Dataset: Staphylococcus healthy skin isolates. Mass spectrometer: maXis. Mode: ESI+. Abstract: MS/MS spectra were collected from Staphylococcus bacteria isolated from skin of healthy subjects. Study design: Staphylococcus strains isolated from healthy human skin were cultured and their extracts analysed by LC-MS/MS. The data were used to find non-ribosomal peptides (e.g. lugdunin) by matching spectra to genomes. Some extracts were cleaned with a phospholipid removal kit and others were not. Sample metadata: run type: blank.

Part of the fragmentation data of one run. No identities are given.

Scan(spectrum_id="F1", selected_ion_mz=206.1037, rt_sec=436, MZ=np.array([116.0500, 130.1579, 172.1178, 189.1735, 206.1021]), abundance=np.array([20, 12, 40, 12, 100]))

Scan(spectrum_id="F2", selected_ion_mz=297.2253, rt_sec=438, MZ=np.array([95.0815, 109.0997, 137.1268, 139.1527, 239.2394, 241.1662, 242.2184, 253.0959, 257.2489, 258.2481, 263.2391, 279.2285, 295.1761, 297.2242]), abundance=np.array([8, 7, 7, 9, 30, 10, 7, 7, 100, 6, 8, 7, 8, 44]))

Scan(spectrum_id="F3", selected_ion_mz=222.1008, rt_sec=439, MZ=np.array([128.1400, 172.1216, 176.1399, 177.0535, 222.0992]), abundance=np.array([18, 19, 12, 5, 100]))

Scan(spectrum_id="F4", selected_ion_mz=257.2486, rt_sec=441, MZ=np.array([79.0361, 95.0899, 105.0316, 107.0868, 117.0816, 121.0936, 130.0949, 135.1222, 177.1505, 183.1039, 197.1281, 239.1832, 239.2428, 257.2521]), abundance=np.array([7, 6, 10, 7, 7, 7, 8, 10, 7, 7, 9, 8, 7, 100]))

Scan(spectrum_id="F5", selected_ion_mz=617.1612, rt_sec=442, MZ=np.array([116.0479, 172.1152, 173.1126, 204.0378, 204.1086, 223.8731, 238.9576, 356.0543, 410.0572, 411.0223, 411.0640, 412.0680, 413.0679, 414.0328]), abundance=np.array([9, 23, 9, 8, 6, 8, 9, 7, 58, 12, 37, 100, 15, 9]))

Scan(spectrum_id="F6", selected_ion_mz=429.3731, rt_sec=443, MZ=np.array([173.0981, 187.1519, 193.1960, 205.1468, 245.0701, 267.2089, 293.6802, 295.2526, 395.3490, 413.3682, 427.3513, 427.3799, 427.4485, 429.3740]), abundance=np.array([16, 22, 19, 16, 23, 17, 17, 23, 22, 28, 29, 21, 18, 100]))

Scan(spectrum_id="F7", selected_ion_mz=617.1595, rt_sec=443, MZ=np.array([116.0519, 129.1046, 172.1152, 174.1100, 222.1425, 233.1315, 238.9194, 239.9589, 325.2698, 410.0656, 411.0627, 412.0607, 413.0675, 414.0699]), abundance=np.array([23, 11, 16, 8, 7, 11, 10, 9, 11, 22, 25, 100, 15, 8]))

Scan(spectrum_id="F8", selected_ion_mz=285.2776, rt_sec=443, MZ=np.array([89.0620, 97.1003, 111.0790, 113.1279, 127.0892, 173.1557, 177.1335, 177.1659, 187.1065, 249.1109, 249.1630, 266.2174, 267.2334, 285.2764]), abundance=np.array([23, 9, 9, 7, 7, 6, 8, 7, 8, 11, 7, 6, 5, 100]))

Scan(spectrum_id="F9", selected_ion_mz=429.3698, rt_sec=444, MZ=np.array([87.0524, 96.9240, 182.1313, 259.2475, 301.1475, 315.3033, 357.1484, 371.1673, 392.2832, 395.3672, 413.3487, 413.3949, 427.2138, 429.3750]), abundance=np.array([20, 13, 14, 11, 11, 12, 11, 11, 12, 23, 13, 19, 13, 100]))

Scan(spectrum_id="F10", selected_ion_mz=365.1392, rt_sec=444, MZ=np.array([97.0974, 110.1087, 127.1279, 150.9291, 209.1811, 237.0866, 253.1974, 304.0840, 329.1479, 335.2412, 363.1492, 363.2567, 363.3108, 365.1363]), abundance=np.array([6, 19, 17, 13, 18, 12, 14, 9, 4, 10, 10, 10, 27, 100]))

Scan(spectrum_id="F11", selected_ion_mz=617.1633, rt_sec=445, MZ=np.array([116.0523, 172.1070, 262.1609, 308.9554, 318.1010, 355.0714, 410.0570, 411.0243, 411.0623, 412.0189, 412.0581, 413.0648, 414.0571, 558.0146]), abundance=np.array([16, 12, 11, 10, 12, 10, 55, 14, 57, 22, 100, 31, 17, 12]))

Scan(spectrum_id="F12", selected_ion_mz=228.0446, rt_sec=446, MZ=np.array([85.0666, 90.9755, 114.0338, 116.0611, 143.9643, 164.9306, 181.0800, 181.1021, 191.1331, 191.9228, 199.1813, 228.0451]), abundance=np.array([2, 8, 6, 7, 6, 6, 13, 12, 3, 6, 6, 100]))

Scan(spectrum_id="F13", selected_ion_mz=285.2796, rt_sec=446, MZ=np.array([91.0523, 97.0980, 113.1007, 117.0905, 149.1335, 170.9978, 185.1453, 191.0806, 217.1629, 227.0638, 227.1797, 243.1321, 266.2623, 285.2780]), abundance=np.array([6, 6, 6, 5, 10, 6, 6, 7, 6, 5, 6, 5, 11, 100]))

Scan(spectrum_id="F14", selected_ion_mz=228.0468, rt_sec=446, MZ=np.array([97.0999, 101.0947, 128.9861, 172.0014, 176.9771, 181.0962, 228.0463]), abundance=np.array([9, 6, 10, 8, 8, 8, 100]))

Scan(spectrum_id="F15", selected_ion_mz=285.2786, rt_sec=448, MZ=np.array([89.0623, 93.0644, 97.1011, 111.0815, 111.1145, 113.1247, 139.1170, 173.1558, 195.1844, 202.1815, 213.1672, 265.2528, 267.1754, 285.2777]), abundance=np.array([5, 9, 8, 5, 5, 7, 8, 5, 6, 6, 6, 5, 5, 100]))

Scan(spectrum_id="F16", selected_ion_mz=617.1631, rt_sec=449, MZ=np.array([116.0397, 116.0562, 172.1193, 190.1172, 195.2094, 223.2459, 238.9246, 410.0599, 411.0630, 412.0647, 413.0583, 414.0526, 527.2328, 539.1262]), abundance=np.array([7, 17, 23, 8, 7, 7, 7, 22, 30, 100, 13, 10, 7, 7]))

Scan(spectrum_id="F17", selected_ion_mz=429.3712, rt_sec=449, MZ=np.array([95.0881, 109.0984, 123.0237, 147.0434, 153.1017, 159.1152, 200.1509, 261.2607, 273.2269, 289.2205, 413.3294, 413.3634, 427.2569, 427.3058]), abundance=np.array([56, 63, 39, 45, 43, 44, 47, 44, 45, 43, 48, 78, 49, 100]))

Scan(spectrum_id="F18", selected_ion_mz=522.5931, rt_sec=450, MZ=np.array([234.9245, 257.2178, 259.2224, 270.3153, 290.0447, 298.3178, 298.3583, 301.1361, 368.0359, 447.2324, 495.2896, 501.3449, 520.6027, 522.5925]), abundance=np.array([9, 6, 7, 14, 8, 6, 10, 6, 8, 10, 10, 7, 6, 100]))

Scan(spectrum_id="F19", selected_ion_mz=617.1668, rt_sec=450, MZ=np.array([116.0512, 172.1179, 339.1904, 369.0722, 409.9417, 410.0679, 411.0667, 412.0635, 413.0636, 413.9534, 583.0673, 596.0380, 615.1968, 615.4180]), abundance=np.array([12, 35, 10, 10, 8, 64, 51, 100, 24, 8, 10, 8, 9, 9]))

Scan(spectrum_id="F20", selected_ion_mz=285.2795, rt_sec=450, MZ=np.array([80.9429, 103.0589, 111.0750, 121.0543, 139.1053, 145.1000, 155.9368, 159.1398, 177.1575, 225.1365, 226.1634, 243.2184, 283.2307, 285.2798]), abundance=np.array([5, 5, 6, 7, 5, 7, 7, 6, 9, 7, 5, 5, 5, 100]))

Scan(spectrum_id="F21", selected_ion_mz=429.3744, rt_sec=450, MZ=np.array([137.1272, 159.1137, 220.2123, 226.9326, 231.1865, 259.2020, 281.2268, 295.2412, 312.2913, 391.3268, 409.4058, 413.3711, 427.3103, 429.3726]), abundance=np.array([10, 10, 12, 16, 11, 12, 12, 12, 10, 10, 10, 20, 12, 100]))

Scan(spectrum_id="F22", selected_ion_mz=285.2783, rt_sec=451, MZ=np.array([95.0875, 121.0987, 155.1452, 157.1232, 159.1380, 163.1341, 187.1612, 195.1751, 233.2290, 239.2070, 245.1712, 249.2342, 257.2441, 285.2809]), abundance=np.array([6, 7, 8, 6, 8, 10, 8, 6, 6, 6, 6, 7, 6, 100]))

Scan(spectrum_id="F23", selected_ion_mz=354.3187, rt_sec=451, MZ=np.array([97.1052, 127.0765, 131.0885, 275.2330, 295.2924, 313.2640, 313.2895, 318.3304, 331.3016, 332.3088, 333.2957, 337.2898, 349.3194, 354.3193]), abundance=np.array([5, 5, 7, 5, 6, 5, 15, 6, 79, 20, 5, 4, 10, 100]))

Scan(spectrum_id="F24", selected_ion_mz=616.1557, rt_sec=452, MZ=np.array([116.0504, 172.1124, 239.9541, 287.2356, 297.9904, 410.0266, 410.0630, 411.0696, 412.0694, 413.0728, 441.7659, 450.2553, 588.2849, 616.1563]), abundance=np.array([10, 23, 16, 16, 11, 14, 100, 54, 54, 12, 14, 10, 11, 11]))

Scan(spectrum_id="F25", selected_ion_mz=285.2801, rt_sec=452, MZ=np.array([97.1039, 103.0516, 103.0727, 111.0827, 117.0768, 121.1010, 127.1451, 185.1626, 201.1876, 220.1936, 229.2075, 240.9297, 247.2332, 267.1370]), abundance=np.array([72, 50, 100, 36, 58, 53, 52, 67, 46, 40, 45, 36, 37, 37]))

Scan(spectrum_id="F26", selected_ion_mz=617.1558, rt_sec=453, MZ=np.array([116.0546, 172.1148, 194.0840, 239.9471, 287.1681, 410.0530, 411.0295, 411.0669, 412.0676, 412.3490, 413.0568, 414.0640, 614.9037, 614.9422]), abundance=np.array([15, 26, 10, 8, 8, 22, 27, 51, 100, 10, 10, 24, 10, 8]))

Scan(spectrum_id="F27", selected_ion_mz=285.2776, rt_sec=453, MZ=np.array([85.1010, 89.0599, 97.0923, 99.1206, 103.0789, 109.1016, 111.0783, 117.0930, 121.1009, 181.1262, 182.1560, 225.0722, 255.2362, 285.2761]), abundance=np.array([8, 8, 8, 8, 9, 9, 8, 8, 8, 10, 9, 9, 10, 100]))

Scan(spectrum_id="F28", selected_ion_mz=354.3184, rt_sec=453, MZ=np.array([79.0159, 95.0102, 113.0824, 117.0731, 173.1353, 180.8522, 227.1280, 313.2998, 314.2972, 331.3016, 332.3059, 333.3078, 338.2153, 354.3176]), abundance=np.array([4, 4, 3, 3, 3, 3, 3, 9, 5, 100, 13, 8, 3, 52]))

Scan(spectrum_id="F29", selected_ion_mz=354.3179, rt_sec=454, MZ=np.array([77.0053, 99.0595, 118.0848, 147.0875, 295.2821, 313.2942, 331.2997, 332.2618, 332.2767, 332.3103, 333.2720, 349.2923, 350.3143, 354.3200]), abundance=np.array([4, 5, 4, 7, 5, 19, 83, 5, 5, 35, 6, 5, 8, 100]))

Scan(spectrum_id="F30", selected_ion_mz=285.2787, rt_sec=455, MZ=np.array([101.0558, 103.0734, 117.0634, 129.0949, 133.0792, 149.1270, 169.0989, 169.1491, 187.1702, 189.0837, 232.0983, 242.2097, 266.2554, 285.2809]), abundance=np.array([8, 4, 4, 5, 6, 4, 6, 7, 12, 5, 4, 8, 4, 100]))

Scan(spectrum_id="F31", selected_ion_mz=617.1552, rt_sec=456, MZ=np.array([116.0376, 116.0565, 172.1177, 185.0974, 241.1638, 410.0581, 411.0645, 412.0640, 413.0152, 413.0756, 414.0463, 557.1149, 615.4277, 615.5067]), abundance=np.array([8, 9, 35, 9, 6, 39, 60, 100, 7, 12, 15, 6, 8, 7]))

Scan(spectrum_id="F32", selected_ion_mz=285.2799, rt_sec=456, MZ=np.array([89.0580, 97.0555, 97.0988, 101.0621, 111.1059, 153.1168, 153.1335, 167.1422, 178.1624, 215.1958, 229.2256, 251.1695, 266.1491, 285.2789]), abundance=np.array([5, 4, 8, 11, 4, 7, 4, 4, 6, 4, 5, 4, 7, 100]))

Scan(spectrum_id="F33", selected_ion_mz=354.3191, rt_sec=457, MZ=np.array([76.9986, 102.0424, 117.0569, 117.0768, 137.1374, 145.1069, 149.1038, 295.2824, 313.2927, 331.3042, 332.3078, 333.3092, 349.3054, 354.3188]), abundance=np.array([4, 4, 5, 7, 4, 5, 5, 5, 26, 100, 29, 11, 5, 88]))

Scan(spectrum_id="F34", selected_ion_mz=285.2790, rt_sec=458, MZ=np.array([85.0876, 89.0457, 104.0812, 111.0731, 117.0889, 121.0932, 123.1186, 163.0715, 186.1477, 201.1942, 220.1686, 241.1095, 269.1487, 285.2771]), abundance=np.array([9, 5, 8, 7, 6, 6, 7, 7, 5, 7, 7, 6, 6, 100]))

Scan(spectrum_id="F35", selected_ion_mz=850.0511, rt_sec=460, MZ=np.array([233.1685, 277.9394, 280.9407, 302.9603, 317.9154, 431.8809, 449.9068, 655.9724, 670.8586, 675.9764, 677.6090, 785.0240, 807.9050, 807.9980]), abundance=np.array([10, 9, 11, 9, 11, 10, 10, 9, 11, 18, 8, 12, 12, 100]))

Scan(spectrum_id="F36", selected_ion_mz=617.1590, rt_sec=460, MZ=np.array([172.1134, 177.0865, 203.1157, 239.9589, 240.9489, 272.0215, 297.0867, 410.0584, 411.0569, 412.0644, 413.2584, 414.0611, 469.9513, 523.2336]), abundance=np.array([51, 12, 11, 15, 13, 8, 8, 32, 62, 100, 13, 13, 18, 13]))

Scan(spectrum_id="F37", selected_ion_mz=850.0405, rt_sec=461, MZ=np.array([194.0058, 227.9313, 245.9210, 247.9321, 523.9415, 561.3950, 564.9526, 608.8751, 675.9824, 696.0156, 807.8730, 808.0164, 808.9688, 809.0148]), abundance=np.array([23, 17, 21, 16, 26, 17, 14, 15, 25, 14, 32, 100, 16, 18]))

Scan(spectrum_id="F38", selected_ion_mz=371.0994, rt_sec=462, MZ=np.array([244.1189, 252.9609, 257.2419, 266.9945, 269.9806, 283.0179, 285.0070, 299.0675, 354.9890, 355.0139, 355.0756, 356.0717, 357.0710, 371.0993]), abundance=np.array([22, 28, 23, 46, 30, 22, 100, 33, 31, 28, 89, 43, 28, 67]))

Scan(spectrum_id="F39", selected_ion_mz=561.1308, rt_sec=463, MZ=np.array([217.1123, 221.1314, 227.0424, 271.9737, 300.0791, 331.1133, 357.0682, 373.1006, 374.1119, 447.1136, 535.0178, 559.1329, 559.5204, 561.1259]), abundance=np.array([2, 3, 4, 2, 2, 2, 2, 2, 3, 2, 2, 100, 3, 55]))

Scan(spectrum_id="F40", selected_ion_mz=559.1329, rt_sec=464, MZ=np.array([197.1086, 219.2095, 247.2083, 267.1208, 269.0049, 313.1918, 342.2467, 357.0400, 371.0544, 371.0960, 373.0946, 374.0987, 501.4045, 559.1359]), abundance=np.array([12, 9, 10, 11, 14, 12, 11, 11, 9, 21, 11, 18, 10, 100]))

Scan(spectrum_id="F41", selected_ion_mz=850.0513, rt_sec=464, MZ=np.array([175.9889, 245.9357, 246.9160, 249.8818, 252.8905, 253.0600, 259.9546, 293.9025, 319.9461, 474.1871, 482.2623, 675.9825, 808.0085, 809.0070]), abundance=np.array([16, 24, 20, 17, 20, 17, 18, 17, 18, 21, 17, 44, 100, 35]))

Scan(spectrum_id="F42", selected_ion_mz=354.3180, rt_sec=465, MZ=np.array([96.0062, 96.0215, 115.0566, 149.1012, 209.0827, 229.2093, 239.2217, 313.2875, 314.2755, 314.3092, 331.3045, 332.3057, 349.3151, 354.3187]), abundance=np.array([8, 6, 6, 6, 6, 6, 6, 15, 8, 7, 100, 32, 8, 96]))

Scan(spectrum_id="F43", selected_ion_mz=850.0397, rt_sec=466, MZ=np.array([250.9097, 285.1484, 299.9218, 393.2305, 527.2696, 543.9591, 617.2902, 675.9693, 806.1329, 807.8836, 807.9739, 808.0090, 809.0024, 850.0291]), abundance=np.array([12, 13, 13, 13, 13, 31, 14, 13, 12, 24, 86, 100, 16, 53]))

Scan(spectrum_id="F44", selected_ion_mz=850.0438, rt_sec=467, MZ=np.array([243.9309, 256.9651, 299.9197, 365.1194, 372.9837, 427.2289, 521.3759, 551.5048, 563.9645, 807.9943, 808.9933, 809.0389, 810.0377, 850.0372]), abundance=np.array([16, 13, 22, 13, 18, 14, 15, 13, 30, 100, 36, 22, 14, 28]))

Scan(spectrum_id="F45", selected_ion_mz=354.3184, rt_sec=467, MZ=np.array([113.0771, 114.1290, 117.0772, 121.0709, 132.0927, 251.2673, 313.2957, 331.2440, 331.3015, 332.3083, 333.3024, 349.2512, 349.3169, 354.3138]), abundance=np.array([7, 6, 6, 6, 7, 7, 18, 11, 100, 19, 7, 7, 9, 54]))

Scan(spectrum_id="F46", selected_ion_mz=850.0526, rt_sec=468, MZ=np.array([163.0730, 248.8727, 359.0244, 416.4086, 429.2679, 543.9601, 551.4896, 627.9685, 655.9775, 675.9677, 807.9103, 808.0023, 809.0057, 850.0521]), abundance=np.array([11, 9, 13, 11, 10, 14, 10, 9, 12, 10, 28, 100, 21, 60]))

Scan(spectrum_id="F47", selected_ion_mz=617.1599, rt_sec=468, MZ=np.array([101.0982, 116.0523, 117.0956, 175.0927, 175.1112, 175.1340, 291.2263, 309.3451, 410.0577, 411.0651, 412.0656, 413.0683, 414.0610, 523.3763]), abundance=np.array([10, 20, 18, 9, 10, 13, 9, 8, 18, 26, 100, 13, 17, 10]))

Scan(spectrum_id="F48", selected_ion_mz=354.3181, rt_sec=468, MZ=np.array([99.0566, 131.0859, 142.9560, 211.1412, 258.2380, 307.0764, 313.2899, 314.2855, 329.1707, 331.3016, 332.3021, 333.3091, 349.3282, 354.3200]), abundance=np.array([18, 14, 8, 10, 7, 8, 25, 9, 8, 84, 15, 12, 13, 100]))

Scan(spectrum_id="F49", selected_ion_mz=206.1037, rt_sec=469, MZ=np.array([111.0827, 116.0512, 165.1122, 172.1156, 173.1196, 173.9629, 188.0703, 206.1005]), abundance=np.array([9, 7, 10, 30, 16, 7, 5, 100]))

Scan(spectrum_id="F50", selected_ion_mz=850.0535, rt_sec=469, MZ=np.array([145.0965, 234.9148, 239.2332, 246.9158, 411.9483, 451.9527, 543.9686, 563.9548, 656.0050, 675.9885, 807.8621, 807.9842, 809.0019, 850.0508]), abundance=np.array([14, 18, 14, 14, 22, 17, 19, 14, 18, 31, 15, 100, 27, 44]))

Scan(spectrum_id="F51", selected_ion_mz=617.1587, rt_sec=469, MZ=np.array([117.0664, 129.0674, 172.1128, 175.1352, 227.1900, 233.1820, 234.1737, 405.2818, 410.0599, 411.0636, 412.0639, 413.0571, 414.0581, 456.0610]), abundance=np.array([9, 8, 16, 16, 10, 9, 10, 8, 46, 30, 100, 9, 8, 9]))

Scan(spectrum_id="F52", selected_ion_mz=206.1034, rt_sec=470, MZ=np.array([116.0571, 172.1136, 187.1432]), abundance=np.array([89, 100, 43]))

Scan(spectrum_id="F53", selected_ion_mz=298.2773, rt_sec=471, MZ=np.array([89.0627, 151.1462, 177.1302, 185.1510, 239.2171, 239.2426, 241.1575, 253.1848, 257.2475, 258.2488, 258.9884, 259.2501, 275.2620, 281.2207]), abundance=np.array([10, 9, 11, 10, 13, 39, 17, 10, 100, 26, 13, 11, 25, 9]))

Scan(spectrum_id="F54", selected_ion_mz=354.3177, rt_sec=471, MZ=np.array([97.0457, 99.0588, 101.0399, 131.0612, 139.1224, 172.0848, 245.1821, 313.2878, 314.2979, 319.2223, 331.2603, 331.3053, 333.2999, 354.3174]), abundance=np.array([21, 29, 12, 14, 12, 14, 13, 43, 13, 15, 24, 91, 19, 100]))

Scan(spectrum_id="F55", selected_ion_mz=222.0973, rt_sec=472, MZ=np.array([83.9251, 109.0909, 123.0461, 151.0494, 172.1147, 204.0961, 222.1001]), abundance=np.array([6, 6, 20, 21, 79, 28, 100]))

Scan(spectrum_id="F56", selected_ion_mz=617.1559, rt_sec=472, MZ=np.array([116.0408, 117.0909, 172.1194, 279.0921, 291.2146, 296.0166, 299.2282, 359.2526, 410.0544, 411.0511, 412.0659, 413.0600, 414.0604, 597.9821]), abundance=np.array([17, 32, 22, 12, 14, 14, 13, 15, 100, 51, 97, 16, 14, 12]))

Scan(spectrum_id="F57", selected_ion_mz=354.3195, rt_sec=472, MZ=np.array([85.0498, 85.0994, 95.0019, 111.1153, 131.0906, 135.0840, 169.1324, 313.2906, 314.2917, 320.9232, 331.3015, 332.3127, 333.3078, 354.3198]), abundance=np.array([4, 4, 4, 4, 4, 6, 5, 15, 5, 4, 100, 12, 7, 90]))

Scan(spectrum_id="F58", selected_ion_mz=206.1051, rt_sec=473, MZ=np.array([110.0532, 116.0551, 128.1488, 172.1131, 173.1036, 206.1031]), abundance=np.array([12, 11, 21, 33, 3, 100]))

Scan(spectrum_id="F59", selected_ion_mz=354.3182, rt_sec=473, MZ=np.array([97.1049, 113.0810, 131.0898, 227.1786, 233.2362, 247.1142, 313.2890, 331.0415, 331.2542, 331.3055, 332.3067, 333.3001, 350.3312, 354.3204]), abundance=np.array([8, 8, 10, 8, 7, 8, 26, 7, 22, 61, 28, 7, 14, 100]))

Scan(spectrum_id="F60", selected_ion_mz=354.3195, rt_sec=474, MZ=np.array([89.0349, 97.0484, 113.0759, 117.0747, 131.0883, 147.0798, 148.0845, 313.2912, 331.2480, 331.3025, 332.3035, 349.3107, 350.3042, 354.3178]), abundance=np.array([9, 12, 9, 20, 16, 21, 10, 20, 15, 100, 24, 12, 14, 91]))

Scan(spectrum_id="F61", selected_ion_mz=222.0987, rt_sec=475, MZ=np.array([97.1012, 159.9531, 173.1045, 177.1668, 204.0764, 222.1000]), abundance=np.array([20, 23, 12, 19, 6, 100]))

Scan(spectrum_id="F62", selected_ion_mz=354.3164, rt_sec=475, MZ=np.array([79.0019, 95.0177, 99.0609, 127.0781, 131.0746, 131.0927, 166.1375, 313.2927, 331.3045, 332.3080, 333.3025, 334.2854, 349.3166, 354.3187]), abundance=np.array([5, 7, 4, 4, 4, 6, 8, 24, 100, 32, 12, 5, 7, 93]))

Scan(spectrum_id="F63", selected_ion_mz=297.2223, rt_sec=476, MZ=np.array([95.0881, 133.1041, 137.1337, 206.8791, 222.2321, 239.2407, 240.2464, 257.2477, 258.2383, 263.1193, 275.2574, 277.2195, 279.1861, 297.2252]), abundance=np.array([28, 46, 16, 16, 18, 14, 19, 100, 14, 18, 26, 13, 16, 43]))

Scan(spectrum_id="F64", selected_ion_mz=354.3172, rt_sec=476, MZ=np.array([75.0217, 89.0442, 99.0595, 117.0626, 131.0866, 313.2528, 313.2910, 331.3041, 332.2472, 332.3073, 333.2979, 349.3050, 349.3436, 354.3199]), abundance=np.array([4, 5, 11, 4, 9, 4, 21, 100, 4, 17, 6, 4, 4, 90]))

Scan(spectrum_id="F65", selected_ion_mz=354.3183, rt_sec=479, MZ=np.array([89.0424, 113.0805, 114.0839, 117.0742, 118.0719, 132.0934, 313.2934, 314.2982, 330.2729, 331.3049, 332.3070, 333.2928, 349.3114, 354.3203]), abundance=np.array([7, 6, 4, 10, 6, 4, 12, 6, 4, 100, 20, 6, 10, 75]))

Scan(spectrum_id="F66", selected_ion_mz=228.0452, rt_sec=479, MZ=np.array([103.9776, 152.1167, 172.0291, 181.0993, 213.1105, 219.0670, 228.0428]), abundance=np.array([8, 5, 2, 8, 4, 5, 100]))

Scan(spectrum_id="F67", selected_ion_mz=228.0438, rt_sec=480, MZ=np.array([114.0926, 175.1591, 181.0919, 209.1563, 223.0145, 228.0439]), abundance=np.array([5, 7, 4, 4, 5, 100]))

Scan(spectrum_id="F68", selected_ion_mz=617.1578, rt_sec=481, MZ=np.array([157.0881, 172.1206, 240.9485, 241.1362, 299.2622, 410.0602, 411.0591, 412.0650, 413.0860, 465.1891, 539.4022, 539.9964, 561.0508, 597.4063]), abundance=np.array([15, 8, 9, 12, 11, 20, 32, 100, 9, 11, 8, 9, 8, 9]))

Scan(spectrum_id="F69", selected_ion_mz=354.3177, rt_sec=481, MZ=np.array([99.0615, 113.0750, 117.0723, 126.1271, 131.0770, 295.2810, 313.2501, 313.2912, 331.2428, 331.3040, 332.1273, 332.2981, 333.2870, 354.3176]), abundance=np.array([6, 6, 13, 4, 5, 5, 4, 13, 4, 54, 6, 12, 5, 100]))

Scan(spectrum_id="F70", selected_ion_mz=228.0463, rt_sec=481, MZ=np.array([141.1061, 181.0908, 209.1763, 228.0428]), abundance=np.array([9, 11, 11, 100]))

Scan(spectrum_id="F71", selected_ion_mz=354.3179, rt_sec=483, MZ=np.array([97.0483, 103.0586, 113.0724, 117.0776, 120.0490, 147.0906, 183.1510, 241.1035, 313.2946, 331.3036, 332.3072, 333.2996, 349.3140, 354.3188]), abundance=np.array([6, 5, 9, 16, 6, 8, 6, 7, 17, 73, 18, 9, 7, 100]))

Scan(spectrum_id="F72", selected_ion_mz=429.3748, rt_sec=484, MZ=np.array([89.0575, 161.1102, 172.0820, 197.0899, 209.1586, 221.1091, 229.1602, 283.2233, 285.2356, 388.2690, 395.3402, 411.3865, 427.3069, 429.3738]), abundance=np.array([17, 17, 20, 20, 25, 17, 18, 29, 21, 21, 23, 20, 18, 100]))

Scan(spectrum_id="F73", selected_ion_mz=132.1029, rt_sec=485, MZ=np.array([86.0980, 132.1016]), abundance=np.array([48, 100]))

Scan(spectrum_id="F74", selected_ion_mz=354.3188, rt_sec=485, MZ=np.array([111.0659, 114.0790, 123.1057, 148.0747, 161.1026, 167.1170, 295.2752, 302.2347, 313.2876, 314.2995, 331.3022, 332.3030, 349.3102, 354.3194]), abundance=np.array([6, 6, 5, 5, 6, 6, 7, 6, 17, 10, 92, 16, 6, 100]))

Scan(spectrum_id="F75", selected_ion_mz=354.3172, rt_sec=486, MZ=np.array([95.0204, 97.1045, 127.1464, 131.0912, 132.0951, 147.0830, 170.1306, 253.2377, 313.2996, 331.3018, 332.3076, 349.2544, 349.3059, 354.3155]), abundance=np.array([8, 7, 6, 7, 7, 9, 6, 6, 17, 94, 22, 6, 10, 100]))

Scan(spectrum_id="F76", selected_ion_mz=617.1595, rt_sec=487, MZ=np.array([116.0587, 172.1167, 327.8147, 370.9249, 410.0641, 411.0366, 411.0651, 412.0612, 413.0673, 414.0643, 452.0916, 614.2896]), abundance=np.array([8, 23, 8, 14, 89, 14, 35, 100, 15, 16, 6, 6]))

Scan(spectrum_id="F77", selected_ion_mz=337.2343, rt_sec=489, MZ=np.array([83.0818, 179.0535, 181.1022, 230.1934, 277.0858, 297.1720, 319.1997, 334.3000, 335.2354, 335.2645, 337.2357]), abundance=np.array([7, 19, 19, 17, 14, 5, 16, 7, 21, 8, 100]))

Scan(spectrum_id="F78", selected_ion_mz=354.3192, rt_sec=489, MZ=np.array([85.0494, 97.1019, 98.1046, 107.0534, 125.1379, 152.1183, 167.1237, 313.2924, 314.3010, 331.3025, 332.3047, 349.3039, 350.3369, 354.3244]), abundance=np.array([9, 10, 10, 8, 7, 9, 7, 36, 11, 100, 24, 8, 7, 76]))

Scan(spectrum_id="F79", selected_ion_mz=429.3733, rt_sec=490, MZ=np.array([133.0887, 169.1069, 172.1163, 185.0527, 191.0653, 201.0917, 203.1426, 215.1487, 271.2328, 301.1175, 385.3684, 395.3722, 427.3253, 429.3708]), abundance=np.array([25, 28, 27, 23, 21, 21, 21, 21, 24, 20, 31, 25, 20, 100]))

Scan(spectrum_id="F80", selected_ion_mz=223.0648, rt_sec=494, MZ=np.array([117.0570, 172.1162, 190.9566, 190.9820, 191.0066, 192.9613, 207.0338, 208.7785, 209.0042, 209.9754, 211.0101, 223.0633]), abundance=np.array([7, 8, 14, 8, 9, 11, 25, 4, 16, 7, 7, 100]))

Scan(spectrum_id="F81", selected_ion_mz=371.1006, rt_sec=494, MZ=np.array([184.2132, 220.1493, 248.9874, 249.9991, 266.9953, 271.0549, 281.0611, 285.0163, 299.0652, 303.0255, 355.0655, 356.0747, 369.2802, 371.1053]), abundance=np.array([18, 18, 18, 34, 16, 23, 35, 42, 39, 17, 100, 52, 29, 52]))

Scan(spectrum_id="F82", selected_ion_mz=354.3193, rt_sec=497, MZ=np.array([77.0066, 99.0647, 113.0775, 117.0762, 131.0831, 163.1188, 296.2756, 313.2958, 331.2448, 331.3045, 332.3047, 333.7378, 349.3125, 354.3167]), abundance=np.array([6, 5, 5, 8, 6, 9, 5, 19, 5, 100, 23, 5, 8, 70]))

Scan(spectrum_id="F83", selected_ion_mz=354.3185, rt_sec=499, MZ=np.array([117.0469, 121.0726, 131.0761, 195.2132, 235.0808, 295.2980, 313.2661, 313.3016, 331.3036, 332.2646, 332.3047, 336.2217, 349.3165, 354.3190]), abundance=np.array([7, 8, 8, 8, 8, 8, 9, 9, 100, 10, 23, 8, 7, 63]))

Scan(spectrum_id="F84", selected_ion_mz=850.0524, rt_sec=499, MZ=np.array([289.9426, 319.9330, 336.9319, 451.9453, 452.9507, 453.2375, 655.9485, 675.9939, 774.5016, 807.8851, 807.9860, 809.0007, 809.9843, 847.2381]), abundance=np.array([14, 33, 14, 33, 14, 14, 18, 51, 15, 34, 100, 19, 17, 14]))

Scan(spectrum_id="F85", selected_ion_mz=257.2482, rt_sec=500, MZ=np.array([82.9419, 103.0655, 117.0866, 171.9846, 201.1889, 213.1147, 226.9233, 255.0955, 257.2492]), abundance=np.array([8, 9, 13, 7, 8, 7, 11, 7, 100]))

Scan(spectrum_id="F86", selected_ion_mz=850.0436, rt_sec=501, MZ=np.array([236.9601, 237.9634, 256.9788, 289.8246, 317.8891, 451.9437, 559.5119, 563.9766, 593.4182, 675.9786, 807.8748, 807.9905, 808.9727, 808.9998]), abundance=np.array([10, 11, 9, 8, 9, 8, 8, 9, 8, 29, 12, 100, 9, 11]))

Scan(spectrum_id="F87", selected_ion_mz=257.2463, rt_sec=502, MZ=np.array([93.0678, 107.0865, 109.1082, 111.0810, 131.1048, 163.1346, 173.1549, 198.8492, 204.1560, 205.1720, 225.0821, 239.1467, 239.1828, 257.2468]), abundance=np.array([12, 9, 15, 8, 7, 12, 6, 6, 21, 13, 7, 10, 7, 100]))

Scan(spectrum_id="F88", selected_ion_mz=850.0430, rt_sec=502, MZ=np.array([172.0824, 233.1123, 243.1448, 248.8966, 299.9301, 311.3210, 339.9385, 352.9133, 471.9532, 563.9731, 675.9799, 807.9990, 809.0218, 850.0515]), abundance=np.array([12, 14, 15, 14, 15, 14, 20, 13, 20, 19, 25, 100, 34, 46]))

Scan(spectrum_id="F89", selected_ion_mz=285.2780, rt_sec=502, MZ=np.array([96.0736, 97.1036, 103.0738, 111.1126, 201.1706, 203.1778, 259.8717, 285.2821]), abundance=np.array([14, 9, 9, 17, 14, 10, 9, 100]))

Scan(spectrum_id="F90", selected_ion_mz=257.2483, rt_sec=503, MZ=np.array([80.9411, 85.1031, 112.1146, 113.9943, 125.0922, 131.1096, 167.1369, 222.9043, 257.2516]), abundance=np.array([13, 3, 9, 4, 11, 10, 14, 9, 100]))

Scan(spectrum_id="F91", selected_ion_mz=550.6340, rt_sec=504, MZ=np.array([155.1108, 214.9066, 235.2477, 254.2073, 257.2353, 282.3192, 298.3496, 309.1074, 323.2172, 402.2170, 474.2439, 475.7433, 548.0732, 550.6270]), abundance=np.array([8, 5, 8, 5, 6, 5, 19, 5, 9, 5, 6, 8, 5, 100]))
